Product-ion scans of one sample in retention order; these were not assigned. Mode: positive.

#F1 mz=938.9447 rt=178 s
         mass    norm. int.
     938.9471            39
     885.7677            32
     885.4343            51
     885.0986            67
     884.7650            46
     786.7211            40
     786.3881            59
     786.0536            37
     354.1636            37
     297.1454            31
     252.1253            31
     226.1105           100
     155.0757            79
     127.0820            46

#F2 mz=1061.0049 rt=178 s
         mass    norm. int.
    1061.0078           100
    1022.2422            15
     973.1443            19
     451.2477            35
     380.2136            16
     354.1635            33
     341.1701            17
     297.1439            22
     252.1252            32
     244.1205            28
     226.1099            52
     155.0754            95
     127.0817            49
      70.0628            19

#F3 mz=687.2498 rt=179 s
         mass    norm. int.
     411.1226            25
     279.0783            25
     278.1376             9
     277.1352            53
     251.0849            16
     250.1454            12
     249.1425            76
     248.0701            25
     226.1029            23
     157.0864            10
     137.0694             9
     136.0663           100
     133.0521            17
      70.0606            10

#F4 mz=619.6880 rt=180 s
         mass    norm. int.
     380.1676            22
     354.1523            27
     341.1595            22
     323.1491            23
     283.1202            35
     226.1028           100
     198.1099            30
     169.0857            29
     157.0866            42
     155.0710            27
     141.0928            33
     115.0790            31
      84.0388            20
      70.0609            55

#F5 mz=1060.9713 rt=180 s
         mass    norm. int.
    1060.9722            80
     451.2339            38
     380.2025            26
     354.1536            48
     323.1476            21
     297.1356            34
     283.1203            29
     252.1161            39
     250.1015            23
     244.1126            25
     226.1032            99
     157.0867            25
     155.0705           100
     127.0775            62

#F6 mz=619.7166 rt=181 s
         mass    norm. int.
     539.9935            25
     354.1677            26
     323.1648            18
     283.1330            26
     226.1127           100
     198.1191            18
     169.0936            26
     157.0936            29
     155.0773            23
     141.0994            30
     115.0838            24
      86.0946            23
      84.0429            26
      70.0638            38

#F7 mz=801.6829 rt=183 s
         mass    norm. int.
     656.6951            33
     656.3598            57
     656.0245            44
     451.2715            38
     354.1819            39
     283.1448            28
     252.1376            41
     226.1221           100
     195.1168            30
     183.1519            29
     155.0842            90
     127.0886            57
     126.0569            34
      70.0667            37

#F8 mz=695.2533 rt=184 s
         mass    norm. int.
     520.7963            22
     464.2609            23
     380.2378            21
     354.1832            21
     244.1325            21
     226.1224           100
     198.1283            26
     195.1165            24
     155.0839            46
     129.1051            21
     127.0885            27
     126.0569            30
     115.0891            27
      70.0670            39

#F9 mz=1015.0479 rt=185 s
         mass    norm. int.
    1015.0482           100
     938.0153            15
     937.5122            13
     792.4539            10
     791.4498            22
     548.3259            23
     451.2710            11
     354.1813             9
     252.1371            15
     244.1326            19
     226.1231            14
     155.0840            45
     127.0887            22
      70.0670            10

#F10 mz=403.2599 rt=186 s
         mass    norm. int.
     203.1414            13
     201.1260            20
     199.1837             4
     174.1338            10
     173.1307           100
     136.0768             3
     128.1090             4
      86.0980            42

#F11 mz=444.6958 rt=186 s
         mass    norm. int.
     365.1497            19
     320.1281            11
     250.1227             7
     249.1638            10
     231.0649             7
     202.0853            59
     185.0578            18
     174.0894            11
     157.0638            15
     137.0810            11
     136.0776           100
     133.0625            22
     115.0518            10
      86.0990             8

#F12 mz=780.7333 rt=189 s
         mass    norm. int.
     747.3862            26
     495.2632            33
     451.2356            51
     354.1830            33
     337.1555            23
     283.1457            30
     270.1487            33
     226.1215            73
     213.1267           100
     198.1271            25
     155.0837            87
     127.0887            38
     126.0565            26
      70.0668            28

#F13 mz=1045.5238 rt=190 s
         mass    norm. int.
     946.4887            23
     945.4880            36
     747.3851            17
     495.2611            54
     451.2380            35
     380.2322            16
     354.1826            44
     297.1616            26
     283.1440            27
     270.1491            29
     243.1489            16
     226.1221            66
     213.1257           100
     155.0838            30

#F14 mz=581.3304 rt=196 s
         mass    norm. int.
     424.2769             7
     358.7218             8
     358.2209            12
     327.2181            33
     310.1946            20
     309.6932            38
     280.1410            14
     279.1377           100
     261.1672            33
     247.1703             7
     214.1336            15
     213.1413            11
     197.1061            10
      70.0671            12

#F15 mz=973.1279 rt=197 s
         mass    norm. int.
     973.1271           100
     940.8018            34
     940.4693            45
     940.1332            28
     754.9303            25
     754.4305            31
     670.2747            26
     612.8504            25
     556.8114            28
     556.3085            35
     555.2485            42
     426.2030            30
     420.2322            37
     244.0945            24

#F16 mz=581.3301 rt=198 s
         mass    norm. int.
     529.3181             9
     358.2208            16
     327.2170            27
     310.1927            14
     309.6934            34
     299.2231             7
     280.1421            14
     279.1375           100
     261.1676            36
     247.1671             8
     214.1320            12
     197.1062            13
     195.1149             9
      70.0671             9

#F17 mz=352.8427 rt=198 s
         mass    norm. int.
     310.1616            17
     294.1677             8
     225.1006            17
     224.1164             7
     208.0759             7
     179.0963             8
     157.1096             9
     152.0827             9
     120.0830            43
     112.0886            10
     111.0765             8
     110.0732           100
      93.0460             8
      70.0668            15

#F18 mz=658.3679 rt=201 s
         mass    norm. int.
     544.2832            13
     481.2939            10
     435.7605             9
     435.2574            20
     387.2318            19
     386.7314            38
     372.7334            10
     368.2090            14
     338.7058            14
     338.2055            32
     330.1895            12
     324.2067            12
     280.1407            16
     279.1376           100

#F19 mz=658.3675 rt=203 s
         mass    norm. int.
     544.2805            23
     519.3037            14
     481.2928            14
     435.2576            20
     387.2314            27
     386.7311            53
     372.7330            14
     368.2074            15
     338.7059            13
     338.2050            40
     330.1911            10
     324.2073            12
     280.1401            24
     279.1378           100

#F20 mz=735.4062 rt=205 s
         mass    norm. int.
     735.4056            45
     481.2889            34
     435.2560            40
     433.2137           100
     387.2357            36
     386.7302            51
     368.2078            39
     338.2029            20
     318.1485            33
     261.1276            46
     234.1315            21
     233.1313            72
     173.0945            41
     116.0723            27

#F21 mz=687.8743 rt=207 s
         mass    norm. int.
     687.8746           100
     631.8310             4
     631.3330             7
     618.3167             4
     496.7595             4
     481.2894             5
     480.2874            13
     434.2376             5
     425.7262             2
     383.2321             6
     268.1441             4
     252.1371             3
     229.1580            12
     155.0837             3

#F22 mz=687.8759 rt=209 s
         mass    norm. int.
     687.8759           100
     631.8322             4
     631.3372             7
     618.3199             4
     496.7623             3
     481.2913             6
     480.2863            18
     434.2389             5
     383.2350             7
     358.1879             3
     286.1815             3
     268.1423             6
     229.1575            10
      70.0673             3

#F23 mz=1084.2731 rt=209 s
         mass    norm. int.
     933.4976            34
     932.9967            37
     796.3568            31
     749.4006            31
     749.0667            54
     748.7302            48
     740.3935            34
     697.2869            39
     623.3565            28
     582.2587            59
     453.2164            30
     380.2346            30
     244.1325           100
     226.1218            38

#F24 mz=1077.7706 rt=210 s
         mass    norm. int.
     933.9998            44
     933.4990            76
     933.0011            69
     740.3916            54
     740.0592            44
     697.2899            39
     623.3606            34
     622.6694            28
     622.3340            48
     582.2570            57
     380.2347            36
     354.1821            28
     339.1715            29
     244.1328           100

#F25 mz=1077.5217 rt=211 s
         mass    norm. int.
     934.0004            41
     933.4941            49
     932.9915            66
     740.7345            28
     740.3923            37
     740.0611            51
     697.2879            36
     622.6693            30
     582.2594            49
     453.2123            33
     380.2360            38
     354.1811            30
     244.1329           100
     226.1221            45

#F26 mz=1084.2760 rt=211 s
         mass    norm. int.
     933.4969            44
     932.9944            26
     740.3952            33
     740.0581            24
     697.2829            24
     623.3569            37
     622.3362            23
     582.2596            30
     380.2343            36
     283.1439            25
     244.1318           100
     226.1231            30
     155.0830            27
      86.0981            26

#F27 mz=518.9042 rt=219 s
         mass    norm. int.
     505.7594             9
     397.6960            14
     383.6945            15
     225.1025            12
     217.1362            11
     182.0837            31
     166.0608             9
     165.0579            30
     137.0809            15
     136.0782           100
     123.0453             9
     120.0833            14
     119.0515            16
     110.0736            62

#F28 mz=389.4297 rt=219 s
         mass    norm. int.
     383.6972             9
     301.1553             6
     225.1004             9
     197.1060             9
     165.0560            15
     147.0466             6
     137.0802            15
     136.0777           100
     123.0459             8
     120.0833            18
     119.0502            18
     112.0895             7
     110.0738            80
      91.0551            17

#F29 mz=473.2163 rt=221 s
         mass    norm. int.
     438.2399            14
     341.1817            13
     329.1621            12
     315.1649            11
     244.1323            19
     225.1010            18
     182.0829            12
     165.0576            14
     137.0813            16
     136.0779           100
     126.0571            13
     120.0829            33
     119.0502            14
     110.0723            19

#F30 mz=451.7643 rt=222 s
         mass    norm. int.
     401.2354            12
     384.2086             9
     373.2401             9
     302.1757            10
     259.1589             8
     254.1645            37
     237.1379            24
     195.1168             9
     185.1043            17
     174.1335             9
     173.1310           100
     113.0729             7
      86.0985            16
      70.0670             7

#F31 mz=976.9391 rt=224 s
         mass    norm. int.
     796.3534            30
     697.2865            39
     582.2589            58
     500.3152            84
     453.2144            37
     411.2656            29
     339.1728            28
     298.1797            39
     280.1703            37
     244.0966            29
     203.1418           100
     185.0954            36
     167.0837            36
      86.0981            82

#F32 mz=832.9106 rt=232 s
         mass    norm. int.
     584.3188             8
     583.3136            25
     446.2081             6
     389.1870             6
     356.1678             7
     355.1653            33
     244.1336            12
     230.1605            10
     229.1578           100
     227.1053            17
     209.0941             6
     193.0993             6
     136.0778             9
      70.0669             9

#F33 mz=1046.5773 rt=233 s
         mass    norm. int.
    1046.5817            83
     876.4667            19
     730.4017            45
     729.4017           100
     632.3508            37
     609.3426            17
     535.2958            54
     438.2410            24
     286.1797            15
     274.0965            14
     204.0899            55
     186.0781            18
     138.0579            30
     126.0570            18

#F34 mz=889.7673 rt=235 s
         mass    norm. int.
     857.4248            10
     632.3121             8
     614.3000            13
     390.1896             8
     389.1867            33
     355.1659            23
     261.1272            10
     245.1361            13
     244.1326           100
     233.1316            10
     227.1069            12
     226.1223            16
     147.0786            17
     136.0777            12

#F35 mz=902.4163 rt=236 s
         mass    norm. int.
     902.4172            15
     470.2096            10
     413.1856            13
     389.1868            25
     355.1652            12
     278.1173            27
     245.1365            13
     244.1325           100
     233.1311            15
     226.1212            11
     221.0958            29
     193.1001            35
     147.0784            16
     136.0780            43

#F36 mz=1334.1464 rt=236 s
         mass    norm. int.
    1083.5094            13
    1082.5056            23
     886.3839             9
     858.4275            15
     857.4260            32
     633.3140             9
     632.3115            26
     614.2999            15
     389.1880            27
     372.1920             8
     355.1673             7
     245.1351            13
     244.1328           100
     147.0785            10

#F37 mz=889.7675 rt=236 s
         mass    norm. int.
     857.4254             8
     614.3024            12
     389.1865            31
     355.1659            24
     278.1544             9
     261.1263            11
     245.1348            13
     244.1324           100
     233.1319            10
     227.1061            10
     226.1222            14
     183.1525             8
     147.0785            15
     136.0776            11

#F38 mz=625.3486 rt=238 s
         mass    norm. int.
     623.0380            23
     622.0343           100
     540.0112            14
     438.2389            20
     387.2315            13
     386.7313            21
     368.2074            12
     338.2038            24
     233.1339            16
     226.1220            12
     195.1162            15
     120.0824            25
     116.0724            16
      70.0667            12

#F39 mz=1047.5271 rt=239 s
         mass    norm. int.
     729.3912             5
     632.3074             5
     614.2983            11
     390.1909             5
     389.1861            22
     355.1645            15
     245.1331            11
     244.1321           100
     233.1320             6
     227.1040             7
     226.1210             9
     204.0895             6
     186.0780             6
     147.0781            13

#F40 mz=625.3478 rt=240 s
         mass    norm. int.
     623.0385            25
     622.0358           100
     540.0109            12
     535.2942             8
     438.2408            11
     386.7316            12
     338.2045            12
     324.2083             9
     233.1337            11
     226.1207             9
     195.1153            15
     120.0824            16
     116.0723            10
      70.0667             8

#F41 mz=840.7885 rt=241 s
         mass    norm. int.
     535.2930            30
     519.3021            38
     438.2397            52
     435.7587            36
     435.2585            45
     387.2336            51
     386.7321           100
     341.1859            25
     338.7070            27
     338.2044            78
     323.1758            22
     226.1216            30
     120.0833            23
     116.0726            49

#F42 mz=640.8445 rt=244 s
         mass    norm. int.
     585.3079            14
     534.3160            10
     533.3143            17
     505.3177            10
     436.2591             9
     333.0671            51
     323.1755            19
     264.1453            19
     263.1425           100
     233.1354             8
     226.1229             8
     212.1422            12
     136.0763            12
      70.0667            16

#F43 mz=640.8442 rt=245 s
         mass    norm. int.
     585.3091            15
     534.3204             8
     533.3140            17
     505.3188            12
     462.2749             8
     434.2801             8
     323.1740            22
     295.1818             8
     264.1448            16
     263.1425           100
     233.1306            11
     212.1418            10
     136.0776             9
      70.0661            14

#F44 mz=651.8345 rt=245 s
         mass    norm. int.
     585.3038            11
     570.8009             9
     570.2989            11
     533.3101            11
     505.3321             7
     323.1756            15
     264.1451            10
     263.1416           100
     261.1277            13
     233.1310            16
     226.1223             7
     136.0778            41
     110.0738             7
      70.0666            16

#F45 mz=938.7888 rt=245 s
         mass    norm. int.
     857.4174             8
     632.3125             8
     615.2919             9
     614.3074            10
     389.1872            30
     355.1657            18
     261.1266            11
     245.1350            14
     244.1322           100
     227.1071            11
     226.1212            16
     183.1529             8
     147.0787            15
     136.0768             9

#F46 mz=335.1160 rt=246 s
         mass    norm. int.
     182.0552            10
     181.0512           100
     171.0676             4
     167.0718            26
     153.0551             6
     150.0639             3
     137.0622            21
     122.0383             3
     110.0726             6
     108.0220             4

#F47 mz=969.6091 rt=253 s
         mass    norm. int.
     969.6065            27
     685.4407            42
     684.4366           100
     666.4267            26
     586.3680            25
     585.3669            68
     571.3510            17
     568.3583            18
     567.3558            60
     549.3476            18
     472.2832            34
     454.2723            23
     385.2473            19
     286.1808            28

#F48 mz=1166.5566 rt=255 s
         mass    norm. int.
    1083.5098            44
    1082.5063            73
    1075.5074            31
    1074.5016            40
     886.3841            42
     728.3689            37
     645.3080            38
     614.3011            66
     389.1867            78
     355.1666            77
     267.1372           100
     265.1216            36
     226.1216            79
     136.0778            61

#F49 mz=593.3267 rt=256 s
         mass    norm. int.
     399.2643            17
     398.1878            18
     277.1237            46
     273.1400            12
     249.1272            65
     245.1907            14
     235.1222           100
     207.1277            25
     155.0840            19
     136.0769            12
     132.1041            22
     120.0828            99
     110.0731            33
      86.0985            22

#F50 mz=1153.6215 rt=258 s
         mass    norm. int.
    1080.5928             9
    1080.0872            14
    1079.5873            10
     983.0356             8
     982.5358             6
     934.5089             6
     875.4736             6
     835.4448            11
     818.1063             6
     662.3702             6
     641.3381             6
     544.2824            11
     280.1410            15
     279.1376           100

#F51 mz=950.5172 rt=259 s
         mass    norm. int.
     941.0258            34
     940.5262            47
     732.3751            36
     729.4042           100
     662.3685            42
     535.2924            77
     458.2451            57
     438.2395            71
     433.2123            42
     318.1496            44
     226.1211            39
     195.1152            49
     155.0836            50
     126.0575            44

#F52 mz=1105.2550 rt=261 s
         mass    norm. int.
     862.4648            28
     861.4589            54
     818.1038            19
     714.3882            14
     668.3552            22
     667.3517            54
     571.3019            20
     570.2980            58
     474.2477            25
     473.2451           100
     377.1940            19
     376.1908            98
     279.1378            29
     195.1151            15

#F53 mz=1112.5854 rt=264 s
         mass    norm. int.
    1112.5823            73
    1104.9199            14
     862.4625            37
     861.4596           100
     818.4332            15
     668.3539            39
     667.3510            69
     571.3030            15
     570.2999            40
     474.2518            32
     473.2443            88
     377.1987            17
     376.1913            83
     279.1384            30

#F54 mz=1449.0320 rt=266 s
         mass    norm. int.
    1259.6851             6
    1259.3503             8
    1259.0157             8
     877.4748             5
     876.4717            11
     731.4080            10
     730.4052            41
     729.4019           100
     633.3513             9
     632.3484            26
     614.3371            14
     536.2980            11
     535.2945            37
     438.2409            21

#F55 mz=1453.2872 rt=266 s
         mass    norm. int.
    1259.6831             7
    1259.3505             8
     877.4763             7
     876.4722            12
     731.4070            14
     730.4048            49
     729.4017           100
     633.3514            12
     632.3478            27
     614.3377            15
     536.2977            14
     535.2943            40
     439.2437             7
     438.2408            23

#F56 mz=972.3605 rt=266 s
         mass    norm. int.
     941.0266            49
     940.5241            47
     876.4751            72
     875.9739            94
     875.4733            96
     730.4052            46
     729.4010           100
     714.8909            48
     714.3892            60
     632.3478            58
     614.3378            49
     535.2938            80
     438.2408            80
     195.1156            53

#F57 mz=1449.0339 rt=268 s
         mass    norm. int.
    1259.6863             6
    1259.3505             7
    1259.0159             7
     876.4723            11
     731.4077            10
     730.4051            41
     729.4022           100
     633.3524            10
     632.3490            28
     614.3378            14
     536.2975            11
     535.2948            41
     439.2437             6
     438.2409            22

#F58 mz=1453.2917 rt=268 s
         mass    norm. int.
    1259.6840             7
    1259.3488             8
     877.4755             7
     876.4720            11
     731.4077            13
     730.4047            51
     729.4019           100
     633.3513            12
     632.3481            28
     614.3372            15
     536.2969            14
     535.2950            42
     439.2437             7
     438.2406            23

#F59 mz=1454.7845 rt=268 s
         mass    norm. int.
    1454.7808            42
    1259.6854             7
    1259.3531             8
    1259.0149             6
     876.4717            11
     731.4077            12
     730.4044            42
     729.4015           100
     633.3510            10
     632.3488            26
     614.3369            14
     536.2969            13
     535.2943            36
     438.2409            22

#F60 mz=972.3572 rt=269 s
         mass    norm. int.
     941.0275            50
     876.4758            72
     875.9758            90
     875.4722           100
     729.4021            98
     714.8911            47
     714.3903            63
     632.3494            57
     614.3392            44
     535.2946            79
     438.2411            86
     323.1752            44
     195.1159            59
     126.0568            48

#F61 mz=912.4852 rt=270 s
         mass    norm. int.
     862.4656            33
     861.4619            61
     851.4622            37
     850.4521            49
     667.3533            95
     570.3000            59
     473.2464            77
     376.1931           100
     323.1764            38
     302.1535            50
     279.1386            39
     217.1363            31
     195.1155            42
     155.0832            38

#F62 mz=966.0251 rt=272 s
         mass    norm. int.
     876.4772            62
     875.9735            50
     875.4739            79
     729.3983           100
     632.3484            57
     535.2945            75
     438.2414            88
     341.1869            49
     226.1222            48
     195.1150            63
     155.0837            51
     136.0778            67
     120.0825            63
     116.0725            49

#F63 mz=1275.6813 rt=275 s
         mass    norm. int.
    1122.6047            49
    1122.2690            78
    1121.9362           100
    1121.6017            83
    1121.2681            36
    1057.2332            32
    1024.5360            33
     730.4033            41
     729.4000           100
     697.3815            38
     696.3782            91
     632.3473            37
     535.2935            52
     438.2402            48

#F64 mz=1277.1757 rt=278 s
         mass    norm. int.
    1275.6744            34
    1275.4193            31
    1122.2684            51
    1121.9364            77
    1121.6034            84
    1121.2690            37
    1024.5383            31
     730.4034            45
     729.3996           100
     697.3832            34
     696.3793            80
     632.3464            36
     535.2940            56
     438.2409            41

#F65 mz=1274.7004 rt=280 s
         mass    norm. int.
    1122.6119            28
    1122.2693            54
    1121.9366            75
    1121.6030            63
    1121.2687            36
    1024.5378            33
     730.4055            43
     729.3995           100
     697.3823            38
     696.3795            73
     632.3458            32
     614.3383            28
     535.2963            62
     438.2404            54

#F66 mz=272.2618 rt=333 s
         mass    norm. int.
     272.2615           100
     256.2663             2
     105.0724             3
     104.0727            30
      88.0764             4
      85.1030             2

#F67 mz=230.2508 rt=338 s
         mass    norm. int.
     230.2507           100
     213.2478             4
     212.2385            26
     198.2288             3
     149.0846             3
     136.9325             4
      62.0594             3

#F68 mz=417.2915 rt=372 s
         mass    norm. int.
     371.7679             9
     371.2675            15
     362.7668            12
     362.2638            19
     264.2708            18
     216.9824             9
     198.9692            11
     180.9602            19
     162.9503            15
     134.0688            11
     133.0663           100
     119.0878            55
     113.0600             9
     107.0874            13

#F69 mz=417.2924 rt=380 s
         mass    norm. int.
     380.7730             6
     371.7695            12
     371.2659            18
     362.2626            12
     264.2719            13
     258.0445             6
     198.9703             7
     180.9590             9
     162.9486            13
     135.0813            13
     133.0677            10
     120.0904             8
     119.0874           100
     107.0873            12

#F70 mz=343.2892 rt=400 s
         mass    norm. int.
     265.2787            13
     264.2706            52
     256.2642             3
     185.0763             7
     184.0753           100
     125.0019            13
      82.0656             3

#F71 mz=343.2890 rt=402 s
         mass    norm. int.
     265.2757            22
     264.2707            84
     256.2659             4
     190.9581             3
     185.0813             4
     184.0759           100
     125.0012            20
      98.9876             4
      86.0960            10
      82.0674             5

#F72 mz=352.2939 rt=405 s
         mass    norm. int.
     265.2751            19
     264.2713            79
     185.0786             6
     184.0754           100
     166.0636             3
     125.0009            23
      86.0981             8

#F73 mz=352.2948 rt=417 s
         mass    norm. int.
     265.2757             9
     264.2713            64
     256.2676             4
     185.0776             5
     184.0751           100
     125.0019            20
      98.9865             3
      86.0981             4
      82.0661             4

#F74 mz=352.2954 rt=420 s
         mass    norm. int.
     265.2738            12
     264.2704            73
     185.0772             5
     184.0750           100
     125.0013            15
      86.0976             7

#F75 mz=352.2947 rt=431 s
         mass    norm. int.
     265.2742            13
     264.2709            62
     256.2659             3
     185.0785             5
     184.0751           100
     125.0012            20
      86.0982             7
      82.0664             6

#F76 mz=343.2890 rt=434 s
         mass    norm. int.
     265.2724            11
     264.2704            40
     256.2670             4
     236.2409             4
     184.0753           100
     125.0012            19
      86.0986             4
      82.0673             6

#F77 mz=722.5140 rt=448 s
         mass    norm. int.
     722.5145            11
     679.4722            12
     667.4908            26
     666.4881            82
     586.5323            11
     585.5281            26
     543.4995            20
     542.4951           100
     537.4919             9
     279.2722             5
     184.0757            33
     164.0095            10
     146.9830            21
      86.0982             7

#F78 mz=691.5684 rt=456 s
         mass    norm. int.
     554.5450             7
     553.5410            35
     552.5366            84
     551.5619            35
     551.5135            66
     550.5551           100
     548.5070            16
     547.4711            18
     509.4598            24
     326.3123             9
     284.2997             6
     185.0784            10
     184.0752            91
     123.1199             6

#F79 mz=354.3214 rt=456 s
         mass    norm. int.
     266.2903             5
     265.2752            15
     264.2707            83
     185.0774             9
     184.0749           100
     125.0008            24
      86.0982             9
      82.0661             6

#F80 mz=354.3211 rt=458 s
         mass    norm. int.
     265.2745            11
     264.2705            58
     185.0784             4
     184.0744           100
     125.0014            22
      86.0988             8

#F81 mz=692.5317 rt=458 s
         mass    norm. int.
     638.4574            11
     553.5421            31
     552.5361            97
     551.5151            62
     550.5573            96
     549.5233             9
     549.4794             5
     548.5032            10
     514.4658            25
     510.4609             5
     509.4644            21
     326.3066             9
     268.2642             6
     184.0751           100

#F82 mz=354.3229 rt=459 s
         mass    norm. int.
     265.2755            13
     264.2708            66
     256.2627             3
     185.0800             6
     184.0749           100
     125.0001            27
     104.1080             4
      86.0988             6

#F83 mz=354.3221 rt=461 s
         mass    norm. int.
     265.2738             9
     264.2695            59
     256.2637             5
     184.0744           100
     125.0013            23
      86.0981            10

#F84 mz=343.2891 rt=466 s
         mass    norm. int.
     265.2756            14
     264.2693            55
     217.9037             5
     184.0750           100
     125.0016            27
      86.0977             4
      82.0641             7
      81.0674             6
      71.0721             5

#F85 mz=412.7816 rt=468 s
         mass    norm. int.
     371.7705             7
     359.2495            13
     355.2154             8
     345.2134             8
     339.2169            11
     338.2085            10
     337.2081           100
     323.2289             8
     320.2007            17
     319.1956            88
     198.9697             9
     184.0759            17
     163.0161            12
     125.0013             8

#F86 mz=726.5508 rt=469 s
         mass    norm. int.
     723.5179            12
     680.4767            11
     667.4900            29
     666.4871            81
     590.5283             9
     589.5222            40
     586.5303            43
     585.5290            66
     543.4994            25
     542.4948           100
     337.2767            34
     184.0752            81
     164.0092            16
     146.9830            29

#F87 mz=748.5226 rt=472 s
         mass    norm. int.
     745.4987             6
     611.5433             9
     573.4937             4
     564.5106             9
     563.5070            22
     387.2932             7
     359.2601            10
     185.0779             7
     184.0748           100

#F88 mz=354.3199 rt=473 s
         mass    norm. int.
     265.2732            13
     264.2713            49
     256.2696             3
     185.0778             5
     184.0752           100
     125.0005            19
      86.0971             6

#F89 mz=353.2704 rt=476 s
         mass    norm. int.
     265.2759             8
     264.2708            69
     256.2655             4
     186.0819             4
     185.0773             8
     184.0753           100
     125.0013            13
      99.0640             4
      82.0664             5
      75.0271             5

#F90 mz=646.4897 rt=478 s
         mass    norm. int.
     510.4672            21
     509.4589            87
     505.4647            10
     362.2491            24
     311.2590            46
     297.2460            23
     286.2478            26
     285.2448           100
     271.2313            17
     264.2684            13
     254.2516             8
     211.2067            11
      95.0886             8
      81.0693             9

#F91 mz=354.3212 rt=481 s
         mass    norm. int.
     265.2722            15
     264.2707            63
     262.2524             4
     256.2688             6
     230.1415             4
     185.0775             7
     184.0751           100
     125.0013            26
      86.0960             9

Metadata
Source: Homo sapiens
Instrument: maXis
This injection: material: saliva; extract: methanol; treatment: before tooth brushing; time: time point 8
Dataset: SEED - Saliva Metabolomics
